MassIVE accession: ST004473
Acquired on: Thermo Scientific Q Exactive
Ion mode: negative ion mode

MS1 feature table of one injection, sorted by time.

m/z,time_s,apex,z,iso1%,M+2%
190.109,542,1.9e5,-,-,-
116.973,543,4.0e5,-,-,-
130.133,544,5.7e5,-,-,-
126.905,544,5.7e5,-,-,-
226.075,544,5.1e5,-,-,-
214.070,544,1.9e5,-,-,-
141.070,545,3.0e5,-,-,-
201.113,546,5.3e5,1,13,-
103.040,546,2.3e5,-,-,-
126.905,547,5.5e5,-,-,-
130.144,548,6.1e5,-,-,-
140.963,548,3.1e5,-,-,-
115.077,548,3.4e5,-,-,-
126.905,550,5.6e5,-,-,-
130.145,550,5.5e5,1,7,-
130.030,552,5.7e5,-,-,-
101.061,552,2.7e5,-,-,-
126.905,553,5.5e5,-,-,-
115.077,553,3.7e5,-,-,-
140.964,554,3.3e5,-,-,-
130.144,555,5.2e5,1,7,-
115.077,555,3.6e5,-,-,-
130.135,558,1.3e6,1,8,-
128.036,559,1.4e6,1,7,-
119.017,559,9.0e5,-,-,-
130.041,559,9.5e5,-,-,-
130.145,560,4.5e5,-,-,-
126.905,560,5.5e5,-,-,-
101.061,560,2.6e5,-,-,-
126.905,562,5.3e5,-,-,-
130.040,563,1.4e6,-,-,-
143.991,563,2.4e5,-,-,-
130.030,564,5.1e5,-,-,-
141.070,565,3.5e5,-,-,-
130.137,566,2.8e5,-,-,-
130.041,566,1.1e6,-,-,-
103.040,566,2.2e5,-,-,-
124.984,566,3.6e5,-,-,-
106.041,567,2.4e5,-,-,-
130.135,567,1.4e6,-,-,-
130.145,567,5.1e5,1,6,-
130.030,568,5.3e5,-,-,-
126.905,569,5.2e5,-,-,-
130.144,570,5.2e5,-,-,-
130.041,571,1.3e6,-,-,-
136.863,571,6.8e5,-,-,-
288.077,571,3.1e5,-,-,-
130.031,572,5.2e5,-,-,-
223.798,572,2.6e5,-,-,-
212.835,572,2.0e5,-,-,-
221.801,572,2.1e5,-,-,-
130.029,572,4.7e5,-,-,-
119.017,573,7.8e5,-,-,-
179.038,574,7.7e5,-,-,-
140.964,574,3.6e5,-,-,-
130.041,575,1.1e6,-,-,-
130.135,577,1.2e6,-,-,-
140.963,577,3.5e5,-,-,-
130.029,577,3.1e5,-,-,-
130.041,578,9.8e5,-,-,-
141.071,578,3.8e5,-,-,-
130.145,579,4.2e5,-,-,-
106.041,579,4.9e5,-,-,-
130.146,580,1.9e5,-,-,-
141.070,580,3.7e5,-,-,-
179.038,581,7.2e5,-,-,-
140.964,582,3.7e5,-,-,-
131.035,582,2.0e5,-,-,-
130.041,583,7.2e5,-,-,-
143.021,583,2.5e5,-,-,-
130.144,583,2.8e5,1,7,-
126.905,585,3.1e5,-,-,-
130.031,585,2.5e5,-,-,-
130.135,587,7.2e5,-,-,-
234.976,587,7.9e5,-,-,-
218.006,587,4.5e5,-,-,-
223.020,588,4.5e5,-,-,-
142.020,588,1.2e6,-,-,-
130.041,589,4.0e5,-,-,-
115.004,591,2.1e5,-,-,-
126.905,591,2.8e5,-,-,-
299.006,592,2.9e5,1,11,-
201.026,592,7.7e5,-,-,-
141.071,592,3.6e5,-,-,-
106.041,593,3.2e5,-,-,-
236.971,593,3.0e5,-,-,-
140.963,593,3.4e5,-,-,-
141.069,593,2.6e5,-,-,-
515.102,594,2.3e5,1,22,-
130.136,595,3.5e5,-,-,-
360.072,595,1.8e5,-,-,-
174.992,596,1.4e6,1,6,-
231.124,596,4.4e5,-,-,-
337.045,596,3.9e5,-,-,-
322.069,596,5.1e5,1,9,-
132.982,597,5.9e5,-,-,-
129.019,597,4.4e5,-,-,-
319.095,597,2.4e5,-,-,-
259.074,598,4.4e5,1,11,-
90.971,598,3.5e5,-,-,-
299.092,598,2.2e5,-,-,-
197.082,598,2.6e5,-,-,-
243.124,598,2.4e5,-,-,-
201.113,599,6.6e5,-,-,-
213.041,599,5.3e5,1,10,-
257.103,599,3.3e5,-,-,-
231.099,599,2.9e5,-,-,-
241.072,599,2.4e5,-,-,-
199.098,599,2.3e5,-,-,-
275.114,599,1.8e5,-,-,-
217.108,599,1.1e6,1,11,-
187.073,599,5.3e5,-,-,-
227.056,599,4.6e5,1,11,-
259.119,599,4.5e5,-,-,-
245.067,599,3.7e5,-,-,-
116.035,599,3.6e5,-,-,-
221.046,599,3.3e5,-,-,-
105.019,599,3.1e5,-,-,-
271.083,599,2.9e5,-,-,-
247.119,599,2.7e5,-,-,-
233.103,599,2.4e5,-,-,-
271.119,599,2.1e5,-,-,-
261.098,599,2.1e5,-,-,-
187.098,599,1.5e6,1,9,-
203.056,599,1.0e6,-,-,-
127.077,599,9.6e5,1,8,-
99.045,599,4.6e5,-,-,-
153.019,599,4.1e5,-,-,-
257.067,599,4.0e5,1,12,-
203.093,599,2.4e5,-,-,-
171.066,600,1.2e6,1,9,-
216.099,600,1.1e6,1,10,-
231.088,600,1.1e6,1,12,-
215.056,600,9.5e5,1,10,-
215.093,600,8.8e5,-,-,-
157.051,600,7.9e5,-,-,-
243.051,600,6.2e5,1,12,-
129.056,600,6.1e5,-,-,-
229.072,600,5.8e5,-,-,-
213.077,600,5.0e5,1,13,-
157.014,600,4.6e5,-,-,-
221.067,600,4.1e5,1,10,-
245.103,600,4.1e5,1,14,-
518.102,600,4.0e5,1,22,-
199.969,600,4.0e5,-,-,-
243.087,600,3.9e5,1,15,-
231.051,600,3.8e5,-,-,-
197.009,600,3.3e5,-,-,-
143.035,600,3.2e5,-,-,-
287.114,600,2.9e5,-,-,-
130.041,600,2.6e5,-,-,-
125.024,600,2.6e5,-,-,-
275.078,600,2.2e5,-,-,-
169.087,600,2.1e5,-,-,-
207.030,600,2.1e5,-,-,-
285.098,600,1.8e5,-,-,-
144.976,600,1.8e5,-,-,-
171.030,600,1.8e5,-,-,-
125.061,600,1.7e5,-,-,-
187.025,600,1.4e6,1,9,-
135.030,600,1.1e6,1,5,-
217.072,600,1.1e6,1,11,-
196.062,600,1.0e6,1,9,-
201.077,600,9.3e5,1,10,-
159.030,600,7.7e5,-,-,-
189.077,600,7.2e5,1,11,-
265.083,600,6.6e5,1,14,-
259.082,600,5.0e5,-,-,-
306.041,600,4.5e5,-,-,-
229.108,600,4.4e5,-,-,-
304.061,600,4.1e5,-,-,-
199.061,600,3.8e5,-,-,-
185.082,600,3.3e5,-,-,-
309.040,600,3.3e5,-,-,-
72.993,600,3.0e5,-,-,-
292.061,600,2.9e5,-,-,-
279.095,600,2.8e5,-,-,-
290.071,600,2.6e5,-,-,-
196.025,600,2.6e5,-,-,-
181.014,600,2.4e5,-,-,-
219.051,600,2.2e5,-,-,-
289.093,600,2.0e5,-,-,-
227.093,600,1.8e5,-,-,-
127.040,600,4.6e5,-,-,-
241.012,600,4.1e5,-,-,-
303.109,600,3.1e5,1,16,-
320.056,600,2.8e5,-,-,-
103.040,600,2.3e5,-,-,-
350.110,600,2.2e5,-,-,-
247.082,600,2.0e5,-,-,-
163.061,600,1.7e5,-,-,-
224.024,601,1.2e6,1,7,5
142.996,601,4.5e5,-,-,-
254.982,601,3.8e5,-,-,-
130.134,601,2.6e5,-,-,-
227.068,601,2.6e5,-,-,-
273.098,601,1.2e6,-,-,-
165.040,601,9.0e5,-,-,-
100.986,601,2.9e5,-,-,-
178.072,601,2.8e5,-,-,-
228.088,601,2.8e5,-,-,-
152.986,601,7.7e5,-,-,-
362.103,601,6.4e5,1,15,-
217.035,602,7.0e5,-,-,-
130.040,603,2.6e5,-,-,-
233.067,603,2.0e5,-,-,-
115.077,603,6.1e5,1,8,-
101.061,603,2.8e5,-,-,-
205.072,603,2.9e5,-,-,-
179.038,604,7.4e5,-,-,-
220.029,605,2.0e5,-,-,-
140.035,605,7.9e5,-,-,-
184.025,605,7.3e5,-,-,-
96.046,606,6.1e5,-,-,-
113.061,607,3.5e5,-,-,-
187.061,607,7.1e5,1,9,-
166.996,607,6.5e5,1,6,-
301.130,607,2.0e5,-,-,-
229.992,608,7.6e5,-,-,-
230.047,608,2.4e5,-,-,-
140.963,608,1.7e5,-,-,-
175.025,608,2.2e5,-,-,-
130.041,608,1.9e5,-,-,-
179.038,609,8.6e5,-,-,-
145.070,609,4.8e5,-,-,-
130.135,609,2.2e5,-,-,-
141.071,609,1.7e5,-,-,-
348.087,609,1.5e6,1,12,4
175.061,609,7.6e5,1,9,-
71.014,610,3.6e5,-,-,-
253.087,610,6.6e5,-,-,-
292.011,611,2.1e5,-,-,-
79.957,612,4.2e5,-,-,-
206.011,612,5.0e5,-,-,-
125.007,613,3.6e5,-,-,-
249.022,613,7.8e5,1,5,9
164.000,613,2.2e5,-,-,-
271.004,613,8.8e5,-,-,-
125.004,613,1.8e5,-,-,-
207.990,613,1.7e5,-,-,-
327.064,615,1.7e5,-,-,-
208.985,615,8.5e5,-,-,-
141.070,616,1.7e5,-,-,-
241.012,617,1.7e5,-,-,-
126.905,617,3.7e5,-,-,-
163.040,617,1.9e5,-,-,-
179.991,618,1.9e5,-,-,-
262.070,619,6.0e5,1,11,-
180.144,620,2.1e5,-,-,-
278.001,620,1.7e5,-,-,-
202.049,620,3.5e5,-,-,-
179.989,620,1.8e5,-,-,-
235.954,621,2.3e5,-,-,-
302.046,621,3.7e5,-,-,-
141.070,621,1.7e5,-,-,-
140.963,624,1.7e5,-,-,-
201.077,625,2.7e5,-,-,-
85.029,625,3.0e5,-,-,-
126.905,626,4.4e5,-,-,-
173.046,626,1.4e6,-,-,-
116.111,628,3.9e5,-,-,-
126.905,629,4.0e5,-,-,-
179.038,631,9.7e5,-,-,-
99.045,631,7.9e5,-,-,-
116.032,631,5.2e5,-,-,-
126.905,631,4.5e5,-,-,-
290.089,631,1.9e5,1,15,-
116.033,631,4.8e5,-,-,-
101.061,631,4.5e5,-,-,-
172.958,632,2.9e5,-,-,-
116.023,634,2.0e5,-,-,-
116.032,634,6.1e5,-,-,-
259.130,634,2.8e5,-,-,-
189.041,634,3.6e5,1,8,-
111.009,634,3.2e5,-,-,-
126.905,635,4.8e5,-,-,-
119.947,636,1.7e5,-,-,-
116.030,637,2.0e5,-,-,-
119.017,637,1.2e6,-,-,-
116.121,638,2.2e5,-,-,-
181.010,639,3.4e5,-,-,-
126.905,640,4.9e5,-,-,-
119.017,641,1.2e6,-,-,-
116.032,641,8.8e5,-,-,-
116.111,641,7.6e5,-,-,-
116.025,641,2.8e5,-,-,-
76.970,641,2.4e5,-,-,-
156.064,642,2.6e5,-,-,-
124.984,642,2.4e5,-,-,-
117.069,642,2.4e5,-,-,-
96.977,643,1.7e5,-,-,-
114.936,643,1.3e6,-,-,-
116.112,643,8.8e5,-,-,-
116.119,643,3.2e5,1,7,-
212.060,643,2.3e5,-,-,-
116.031,644,8.7e5,-,-,-
116.025,644,2.3e5,-,-,-
176.984,644,2.0e5,-,-,-
292.034,645,1.7e5,-,-,-
198.075,646,8.0e5,-,-,-
95.980,647,2.5e5,-,-,-
140.964,647,1.7e5,-,-,-
132.038,647,6.8e5,1,14,-
126.905,648,5.1e5,-,-,-
87.045,648,9.8e5,-,-,-
116.112,648,8.4e5,1,6,-
187.061,648,2.9e5,-,-,-
113.025,648,2.7e5,-,-,-
116.025,649,3.0e5,-,-,-
87.009,649,4.7e5,-,-,-
116.030,649,3.1e5,-,-,-
116.120,649,3.1e5,-,-,-
141.070,649,1.7e5,-,-,-
116.111,649,8.6e5,1,6,-
173.009,650,7.8e5,1,9,-
202.072,652,2.2e5,-,-,-
140.963,652,1.7e5,-,-,-
273.053,652,2.6e5,-,-,-
136.052,652,2.1e5,-,-,-
189.060,653,1.9e5,-,-,-
116.033,653,6.0e5,-,-,-
115.077,653,3.7e5,-,-,-
106.041,653,4.1e5,-,-,-
189.077,655,2.1e5,-,-,-
253.087,655,2.0e5,-,-,-
116.973,657,2.0e5,-,-,-
114.936,658,1.3e6,-,-,-
136.052,658,4.5e5,-,-,-
173.046,658,4.1e5,1,9,41
363.098,658,2.3e5,-,-,-
126.905,659,4.6e5,-,-,-
117.038,659,2.2e5,-,-,-
116.120,659,1.9e5,-,-,-
131.091,659,4.7e5,-,-,-
136.052,660,5.4e5,-,-,-
116.023,660,1.7e5,-,-,-
116.973,661,2.2e5,-,-,-
185.155,662,3.7e5,-,-,-
184.994,662,3.0e5,-,-,-
126.905,662,4.5e5,-,-,-
114.936,663,1.3e6,-,-,-
116.973,663,2.4e5,-,-,-
90.019,664,5.0e5,-,-,-
126.905,664,4.2e5,-,-,-
116.111,664,2.6e5,-,-,-
140.964,664,1.7e5,-,-,-
247.948,665,2.1e5,-,-,-
185.174,665,1.7e5,-,-,-
244.976,666,2.4e5,-,-,-
134.895,666,6.4e5,-,-,-
302.156,666,1.1e6,-,-,-
116.033,666,2.9e5,-,-,-
126.905,667,4.4e5,-,-,-
116.031,667,3.0e5,-,-,-
75.009,667,5.2e5,-,-,-
75.009,668,5.8e5,-,-,-
248.193,668,1.9e5,-,-,-
184.981,669,2.2e5,-,-,-
185.155,669,6.2e5,-,-,-
87.009,670,4.8e5,-,-,-
114.936,670,1.3e6,-,-,-
148.044,670,2.3e5,-,-,-
134.895,670,5.7e5,-,-,-
245.217,670,2.5e5,-,-,-
185.172,671,2.5e5,-,-,-
184.999,672,3.6e5,-,-,-
245.223,672,3.6e5,-,-,-
207.081,672,1.7e5,-,-,-
126.905,672,3.8e5,-,-,-
244.972,672,3.2e5,-,-,-
253.067,672,2.0e5,-,-,-
285.002,673,6.7e5,-,-,-
273.053,673,3.6e5,-,-,-
128.072,673,3.6e5,-,-,-
366.151,673,3.4e5,-,-,-
116.972,673,2.2e5,-,-,-
92.063,673,2.0e5,-,-,-
91.031,673,4.4e5,-,-,-
389.121,673,4.0e5,-,-,-
437.154,673,6.7e5,1,12,-
112.986,673,6.0e5,-,-,-
184.979,673,2.9e5,-,-,-
187.061,673,1.8e5,-,-,-
459.137,674,2.1e5,-,-,-
196.054,674,6.6e5,-,-,-
156.027,674,4.1e5,-,-,-
252.074,674,3.8e5,-,-,-
131.044,674,3.1e5,-,-,-
202.072,674,2.2e5,-,-,-
304.061,674,1.7e5,-,-,-
377.147,675,3.3e5,-,-,-
185.173,675,2.8e5,-,-,-
87.009,675,4.9e5,-,-,-
215.033,675,2.9e5,-,-,-
247.948,675,2.5e5,-,-,-
231.082,676,2.9e5,-,-,-
184.981,676,2.7e5,-,-,-
185.155,676,7.7e5,-,-,-
247.945,676,2.3e5,-,-,-
143.024,677,8.2e5,-,-,-
